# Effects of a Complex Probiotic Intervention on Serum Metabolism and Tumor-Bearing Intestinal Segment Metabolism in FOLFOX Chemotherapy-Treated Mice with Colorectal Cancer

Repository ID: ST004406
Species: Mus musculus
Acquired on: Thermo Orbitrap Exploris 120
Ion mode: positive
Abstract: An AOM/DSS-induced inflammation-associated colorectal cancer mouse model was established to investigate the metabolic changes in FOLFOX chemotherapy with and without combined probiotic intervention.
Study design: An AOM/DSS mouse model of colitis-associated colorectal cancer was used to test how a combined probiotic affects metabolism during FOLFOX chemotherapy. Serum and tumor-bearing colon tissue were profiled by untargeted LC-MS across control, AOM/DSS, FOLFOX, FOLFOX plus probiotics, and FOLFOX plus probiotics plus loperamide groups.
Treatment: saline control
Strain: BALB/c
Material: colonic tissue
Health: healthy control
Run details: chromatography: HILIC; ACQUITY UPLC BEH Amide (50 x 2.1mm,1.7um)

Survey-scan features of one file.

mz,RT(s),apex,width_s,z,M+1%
121.079,209,2.8e6,4,-,-
99.055,209,1.3e6,4,-,-
281.149,209,9.5e5,3,-,-
176.103,209,5.9e5,5,-,-
239.139,209,3.4e5,3,-,-
125.082,209,3.2e5,8,-,-
78.956,209,2.8e5,16,-,-
244.129,209,2.8e6,3,1,10
230.084,209,8.8e5,3,-,-
212.974,209,6.9e5,3,-,-
130.097,209,6.9e5,10,-,-
85.132,209,6.6e5,12,-,-
131.081,209,6.5e5,5,-,-
252.967,209,3.2e5,3,-,-
318.939,209,3.0e5,3,-,-
156.102,209,2.8e5,3,-,-
216.159,209,2.6e5,3,-,-
188.176,210,2.1e6,15,-,-
166.053,210,1.2e6,4,-,-
246.108,210,7.8e5,5,-,-
160.097,210,7.7e5,11,-,-
142.134,210,7.7e5,7,-,-
194.117,210,7.2e5,4,-,-
190.992,210,5.9e5,3,-,-
126.102,210,5.8e5,11,-,-
132.071,210,4.7e5,7,-,-
218.139,210,4.3e5,4,-,-
102.066,210,3.5e5,7,-,-
76.076,210,2.7e5,13,-,-
184.920,210,2.7e5,8,-,-
127.123,210,2.4e5,10,-,-
74.071,210,2.3e5,11,-,-
210.017,210,2.3e5,3,-,-
146.165,211,3.3e6,10,1,8
206.048,211,1.7e6,3,-,-
89.107,211,1.3e6,10,-,-
156.149,211,5.6e5,13,-,-
230.124,211,4.0e5,9,-,-
199.119,211,3.7e5,5,-,-
84.081,211,3.6e5,10,-,-
132.066,211,3.4e5,11,-,-
132.085,211,3.1e5,7,-,-
74.060,211,3.1e5,10,-,-
124.087,211,2.7e5,6,-,-
70.065,211,2.6e5,14,-,-
231.145,211,2.6e5,3,-,-
332.095,212,3.1e6,3,1,12
354.077,212,1.8e6,3,1,15
310.113,212,1.7e6,3,-,-
274.092,212,1.3e6,3,-,-
174.087,212,1.2e6,11,-,-
230.113,212,1.0e6,3,-,-
292.102,212,7.5e5,3,-,-
306.159,212,3.9e5,5,-,-
288.166,212,3.8e5,3,-,-
275.135,212,3.6e5,3,-,-
270.156,212,2.4e5,5,-,-
160.108,212,2.9e6,3,-,-
256.094,212,2.7e6,5,1,12
253.014,212,2.4e6,3,-,-
215.139,212,2.2e6,4,1,10
213.022,212,2.2e6,3,-,-
278.076,212,1.4e6,5,-,-
273.043,212,1.3e6,3,-,-
381.073,212,9.9e5,3,-,-
295.025,212,9.9e5,3,-,-
318.986,212,9.8e5,3,-,-
204.003,212,8.0e5,3,-,-
210.112,212,7.6e5,8,-,-
379.007,212,6.9e5,3,-,-
406.132,212,6.5e5,9,-,-
234.133,212,6.4e5,3,-,-
175.108,212,6.3e5,5,-,-
289.187,212,4.9e5,4,-,-
522.128,212,4.8e5,2,-,-
198.112,212,4.6e5,3,-,-
203.150,212,3.9e5,13,-,-
102.055,212,3.9e5,9,-,-
268.988,212,3.6e5,3,-,-
441.094,212,3.4e5,3,-,-
375.235,212,3.3e5,3,-,-
255.145,212,3.3e5,4,-,-
344.193,212,3.2e5,3,-,-
184.073,212,2.8e5,5,-,-
232.154,212,2.2e5,3,-,-
279.050,213,3.0e6,3,-,-
527.142,213,1.6e6,3,-,-
101.071,213,1.5e6,5,-,-
431.127,213,1.2e6,3,-,-
185.032,213,9.1e5,4,-,-
207.014,213,7.4e5,6,-,-
244.100,213,6.3e5,3,-,-
260.124,213,4.4e5,6,-,-
294.050,213,4.4e5,5,-,-
709.344,213,4.2e5,3,-,-
231.109,213,3.9e5,4,-,-
337.109,213,3.8e5,3,-,-
444.069,213,3.7e5,3,-,-
271.176,213,3.6e5,6,-,-
152.031,213,3.5e5,3,-,-
276.018,213,3.5e5,7,-,-
151.048,213,3.3e5,3,-,-
284.135,213,3.2e5,9,-,-
85.048,213,2.8e5,3,-,-
385.256,213,2.4e5,6,-,-
120.011,213,2.3e5,5,-,-
318.065,214,1.5e6,5,-,-
172.097,214,8.3e5,3,-,-
340.046,214,6.1e5,5,-,-
128.071,214,4.6e5,7,-,-
80.049,214,4.5e5,3,-,-
105.068,214,3.5e5,3,-,-
330.166,214,3.0e5,3,-,-
424.029,214,2.8e5,5,-,-
106.050,214,3.8e6,5,-,-
111.111,214,1.4e6,3,-,-
150.014,214,1.3e6,4,-,-
158.117,214,1.2e6,3,-,-
202.144,214,1.1e6,3,-,-
345.076,214,9.0e5,5,-,-
277.038,214,6.0e5,5,-,-
109.102,214,4.0e5,3,-,-
88.039,214,3.4e5,3,-,-
513.127,214,3.0e5,3,-,-
255.978,214,3.0e5,5,-,-
299.020,214,2.6e5,4,-,-
472.100,214,2.4e5,3,-,-
171.995,214,2.3e5,4,-,-
177.024,215,3.2e6,6,1,5
83.060,215,2.3e6,14,-,-
261.101,215,2.1e6,3,-,-
114.066,215,1.8e6,14,-,-
255.097,215,1.6e6,7,1,8
258.110,215,1.4e6,3,-,-
276.155,215,1.1e6,3,-,-
116.070,215,1.1e6,13,-,-
247.129,215,9.8e5,3,-,-
144.982,215,8.1e5,12,-,-
97.076,215,6.3e5,15,-,-
203.114,215,5.6e5,7,-,-
218.150,215,5.4e5,5,-,-
304.049,215,5.4e5,5,-,-
209.128,215,4.9e5,3,-,-
232.017,215,4.8e5,5,-,-
123.055,215,4.1e5,5,-,-
146.980,215,3.9e5,12,-,-
216.134,215,3.6e5,5,-,-
87.055,215,3.6e5,4,-,-
88.112,215,3.5e5,13,-,-
205.118,215,3.3e5,4,-,-
206.152,215,3.2e5,13,-,-
212.091,215,2.8e5,3,-,-
253.999,215,2.6e5,5,-,-
331.060,215,2.3e5,4,-,-
283.083,216,2.8e6,3,1,10
244.075,216,2.7e6,3,-,-
231.170,216,2.2e6,3,-,-
745.420,216,2.0e6,3,1,37
262.128,216,1.9e6,3,-,-
182.081,216,1.8e6,3,-,-
297.144,216,1.3e6,3,-,-
299.057,216,1.0e6,3,-,-
304.198,216,9.7e5,3,-,-
174.112,216,8.3e5,3,-,-
213.098,216,8.0e5,13,-,-
145.097,216,7.7e5,3,-,-
220.105,216,7.1e5,3,-,-
95.060,216,7.0e5,5,-,-
131.081,216,6.9e5,3,-,-
238.107,216,5.8e5,6,-,-
236.079,216,3.4e5,3,-,-
217.154,216,3.2e5,3,-,-
337.981,216,3.0e5,6,-,-
288.228,216,2.9e5,3,-,-
243.170,216,2.3e5,4,-,-
257.161,216,1.2e6,5,-,-
243.011,216,4.7e5,3,-,-
166.086,216,3.4e5,7,-,-
519.770,216,3.0e5,3,-,-
260.197,216,2.9e5,4,-,-
422.106,216,2.8e5,7,-,-
317.193,216,2.7e5,5,-,-
168.077,217,3.1e6,5,1,8
147.114,217,1.4e6,3,-,-
202.071,217,7.4e5,3,-,-
226.107,217,7.0e5,3,-,-
171.113,217,6.3e5,4,-,-
301.151,217,5.2e5,3,-,-
274.274,217,4.8e5,14,-,-
210.076,217,3.5e5,3,-,-
389.214,217,3.5e5,3,-,-
295.970,217,3.1e5,5,-,-
270.120,217,2.9e5,5,-,-
238.999,217,2.9e5,5,-,-
330.189,217,2.7e5,5,-,-
361.942,217,2.3e5,5,-,-
196.097,218,1.6e6,3,-,-
172.133,218,7.6e5,3,-,-
913.992,218,7.2e5,3,2,107
246.181,218,3.9e5,4,-,-
259.140,218,2.9e5,4,-,-
186.149,218,2.6e5,3,-,-
371.113,218,2.3e5,3,-,-
274.187,218,2.4e6,3,1,12
385.129,218,2.0e6,3,-,-
102.091,218,1.8e6,3,-,-
174.149,218,1.4e6,3,-,-
171.088,218,1.2e6,4,-,-
348.176,218,8.4e5,3,-,-
213.123,218,7.9e5,9,-,-
188.128,218,6.8e5,3,-,-
277.150,218,5.8e5,4,-,-
442.277,218,5.2e5,3,-,-
264.118,218,3.8e5,3,-,-
181.028,218,3.5e5,15,-,-
243.109,218,3.4e5,13,-,-
310.176,218,3.1e5,9,-,-
228.997,218,3.1e5,3,-,-
338.182,218,2.3e5,5,-,-
434.189,219,3.8e6,3,1,19
146.165,219,3.2e6,3,-,-
72.081,219,1.9e6,13,-,-
190.107,219,1.6e6,3,-,-
107.967,219,7.0e5,12,-,-
156.077,219,6.3e5,3,-,-
91.050,219,4.6e5,3,-,-
228.001,219,4.6e5,3,-,-
140.002,219,4.4e5,13,-,-
290.134,219,3.3e5,3,-,-
284.160,219,3.3e5,5,-,-
166.026,219,2.8e5,3,-,-
250.129,219,2.4e5,5,-,-
100.076,220,1.8e6,3,-,-
184.037,220,5.2e5,3,-,-
708.235,221,1.9e6,3,-,-
559.177,221,1.1e6,3,-,-
71.074,221,4.6e5,5,-,-
810.271,222,3.8e6,3,-,-
88.256,222,3.0e6,3,-,-
545.181,222,2.0e6,3,-,-
707.735,222,1.0e6,3,-,-
124.998,222,1.7e6,4,-,-
71.073,222,1.4e6,4,-,-
86.096,222,1.2e6,4,-,-
98.986,222,1.1e6,4,-,-
255.065,222,7.9e5,3,-,-
86.098,222,7.4e5,4,-,-
446.159,222,6.4e5,5,-,-
404.131,223,3.0e6,3,-,-
522.203,223,2.5e6,3,-,-
384.066,223,1.9e6,2,-,-
176.092,223,1.9e6,2,-,-
266.076,223,1.5e6,5,-,-
240.100,223,1.1e6,5,-,-
98.983,223,8.8e5,4,-,-
432.221,223,8.7e5,4,-,-
264.040,224,2.5e6,6,-,-
244.094,224,1.3e6,3,-,-
449.127,224,1.2e6,4,-,-
189.123,224,1.2e6,6,-,-
225.100,224,1.1e6,3,-,-
227.081,224,7.8e5,4,-,-
241.154,224,5.3e5,5,-,-
344.073,224,4.7e5,3,-,-
229.058,224,4.0e5,3,-,-
473.166,224,2.6e6,3,-,-
480.155,224,1.5e6,3,-,-
223.107,224,6.4e5,3,-,-
211.143,224,3.2e5,3,-,-
304.161,225,3.8e6,3,-,-
646.175,225,3.8e6,2,-,-
712.120,225,2.6e6,3,-,-
159.076,225,2.5e6,7,-,-
153.071,225,2.5e6,3,-,-
240.087,225,2.4e6,2,-,-
89.055,225,2.1e6,4,-,-
497.064,225,1.8e6,3,-,-
107.065,225,1.3e6,3,-,-
375.198,225,1.1e6,3,-,-
320.036,225,9.7e5,3,-,-
149.057,225,8.8e5,3,-,-
190.107,225,7.9e5,3,-,-
318.167,225,7.3e5,3,-,-
635.325,225,6.3e5,3,-,-
401.214,225,5.1e5,5,-,-
215.139,226,2.9e6,3,-,-
578.304,226,1.7e6,3,-,-
429.062,226,1.7e6,4,-,-
276.001,226,1.2e6,5,-,-
336.705,226,1.1e6,4,-,-
297.181,226,9.6e5,5,-,-
666.100,226,9.3e5,3,-,-
385.128,226,8.7e5,6,-,-
549.281,226,7.9e5,3,-,-
264.143,226,7.6e5,6,-,-
491.057,226,6.4e5,3,-,-
672.403,226,6.2e5,3,-,-
307.150,226,4.3e5,4,-,-
598.096,226,3.4e5,3,-,-
442.277,226,3.2e5,5,-,-
261.144,226,2.9e5,4,-,-
197.032,226,2.8e5,3,-,-
432.257,226,2.7e5,3,-,-
192.024,226,3.7e6,4,1,7
198.085,226,2.3e6,7,-,-
219.134,226,1.4e6,3,-,-
361.059,226,1.4e6,3,-,-
198.038,226,1.3e6,4,-,-
242.115,226,1.2e6,3,-,-
367.073,226,1.0e6,3,-,-
290.135,226,1.0e6,4,-,-
198.112,226,8.3e5,3,-,-
204.123,226,7.7e5,15,-,-
329.132,226,5.4e5,3,-,-
207.998,226,5.0e5,3,-,-
289.139,226,4.6e5,5,-,-
451.044,226,4.3e5,3,-,-
440.060,226,3.1e5,3,-,-
402.246,226,2.6e5,7,-,-
192.123,227,3.7e6,15,-,-
188.176,227,1.8e6,17,-,-
372.142,227,1.6e6,3,-,-
246.181,227,1.5e6,3,-,-
225.207,227,1.4e6,42,-,-
203.139,227,1.1e6,5,-,-
284.160,227,1.0e6,5,-,-
214.058,227,9.6e5,5,-,-
181.085,227,7.2e5,3,-,-
234.123,227,6.7e5,5,-,-
214.006,227,6.7e5,5,-,-
246.145,227,6.6e5,3,-,-
157.061,227,6.4e5,3,-,-
213.098,227,6.0e5,15,-,-
255.098,227,5.8e5,16,-,-
229.154,227,4.7e5,16,-,-
160.097,227,3.7e5,19,-,-
371.240,227,3.7e5,5,-,-
202.107,227,3.4e5,3,-,-
270.119,227,3.2e5,11,-,-
220.072,227,3.2e5,9,-,-
355.040,227,3.2e5,3,-,-
186.123,227,2.9e5,11,-,-
191.040,227,2.9e5,7,-,-
212.103,227,2.8e5,3,-,-
170.092,228,2.2e6,15,-,-
133.061,228,1.6e6,12,-,-
112.087,228,1.4e6,14,-,-
347.044,228,1.0e6,3,-,-
168.077,228,1.0e6,13,-,-
369.026,228,7.4e5,3,-,-
265.111,228,6.9e5,13,-,-
249.108,228,5.2e5,3,-,-
346.172,228,4.1e5,3,-,-
404.225,228,4.0e5,3,-,-
201.087,228,3.8e5,3,-,-
284.135,228,3.8e5,8,-,-
353.058,228,3.7e5,4,-,-
333.058,228,3.6e5,6,-,-
447.725,228,3.6e5,3,-,-
177.024,228,3.4e5,8,-,-
288.130,228,3.4e5,4,-,-
244.129,228,3.2e5,2,-,-
363.018,228,3.0e5,3,-,-
255.145,228,2.8e5,5,-,-
375.040,228,2.6e5,3,-,-
233.113,228,2.3e5,5,-,-
130.097,228,2.3e5,16,-,-
276.144,228,1.8e6,3,-,-
231.134,228,9.1e5,3,-,-
104.070,228,6.8e5,46,-,-
325.187,228,5.8e5,2,-,-
255.134,228,4.6e5,3,-,-
435.111,228,3.6e5,4,-,-
288.228,228,2.7e5,4,-,-
385.000,228,2.6e5,3,-,-
102.128,228,2.5e5,49,-,-
325.049,228,2.2e5,3,-,-
333.028,229,1.6e6,5,-,-
336.165,229,1.3e6,8,1,15
355.010,229,1.2e6,5,1,10
193.982,229,8.6e5,7,-,-
88.039,229,6.6e5,5,-,-
309.144,229,6.3e5,3,-,-
349.002,229,5.4e5,5,-,-
370.984,229,4.5e5,5,-,-
602.308,229,4.3e5,4,-,-
245.124,229,4.1e5,3,-,-
176.066,229,3.8e5,3,-,-
116.034,229,3.8e5,5,-,-
206.152,229,3.5e5,27,-,-
332.146,229,2.7e5,3,-,-
311.033,229,2.6e5,5,-,-
384.115,230,2.4e6,3,-,-
174.087,230,1.8e6,24,1,7
132.102,230,1.4e6,44,-,-
314.171,230,9.8e5,9,-,-
319.016,230,6.8e5,3,-,-
534.143,230,5.3e5,3,-,-
269.149,230,3.7e5,3,-,-
358.126,230,3.7e5,3,-,-
